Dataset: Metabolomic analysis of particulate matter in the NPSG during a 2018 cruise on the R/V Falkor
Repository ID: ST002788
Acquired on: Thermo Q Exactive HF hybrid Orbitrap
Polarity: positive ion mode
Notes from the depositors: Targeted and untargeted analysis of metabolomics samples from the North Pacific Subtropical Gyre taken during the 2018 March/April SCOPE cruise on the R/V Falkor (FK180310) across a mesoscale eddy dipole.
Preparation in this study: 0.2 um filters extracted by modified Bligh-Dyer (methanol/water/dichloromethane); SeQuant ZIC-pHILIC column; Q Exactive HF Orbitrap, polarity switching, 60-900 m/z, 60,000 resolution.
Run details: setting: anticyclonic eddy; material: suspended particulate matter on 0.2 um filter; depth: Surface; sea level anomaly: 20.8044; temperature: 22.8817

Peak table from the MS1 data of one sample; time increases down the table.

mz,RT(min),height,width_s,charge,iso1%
763.023,9.18,7.2e4,28,-,-
555.555,9.18,5.7e4,32,-,-
269.125,9.20,3.5e5,8,-,-
122.072,9.20,1.6e5,8,-,-
100.113,9.20,1.3e5,11,-,-
392.051,9.20,1.2e5,23,-,-
88.064,9.20,1.0e5,67,-,-
60.082,9.20,7.8e4,6,-,-
148.061,9.20,6.1e4,7,-,-
548.066,9.20,5.0e4,25,-,-
186.160,9.22,3.2e5,7,-,-
90.092,9.22,2.3e5,12,-,-
105.104,9.22,8.0e4,5,-,-
183.161,9.22,7.4e4,15,-,-
105.091,9.22,5.4e4,58,-,-
578.561,9.22,5.3e4,18,-,-
141.067,9.22,4.2e4,24,-,-
310.550,9.23,1.1e5,28,-,-
227.331,9.23,4.7e4,36,-,-
361.506,9.23,4.4e4,15,-,-
452.045,9.25,1.2e5,42,-,-
234.041,9.25,6.7e4,44,-,-
447.052,9.26,2.9e5,28,-,-
184.145,9.26,1.5e5,6,-,-
397.045,9.26,1.4e5,46,-,-
209.981,9.26,1.4e5,59,-,-
232.044,9.26,1.3e5,51,-,-
230.047,9.26,1.1e5,51,-,-
449.049,9.26,1.0e5,39,-,-
157.097,9.26,7.7e4,5,-,-
346.038,9.26,6.0e4,25,-,-
98.061,9.26,5.0e4,21,-,-
441.010,9.26,4.4e4,12,-,-
196.067,9.26,4.2e4,19,-,-
872.077,9.28,2.8e5,22,-,-
416.556,9.28,1.1e5,17,-,-
172.144,9.28,8.8e4,5,-,-
140.107,9.28,7.6e4,9,-,-
817.076,9.28,5.5e4,20,-,-
90.061,9.28,4.9e4,46,-,-
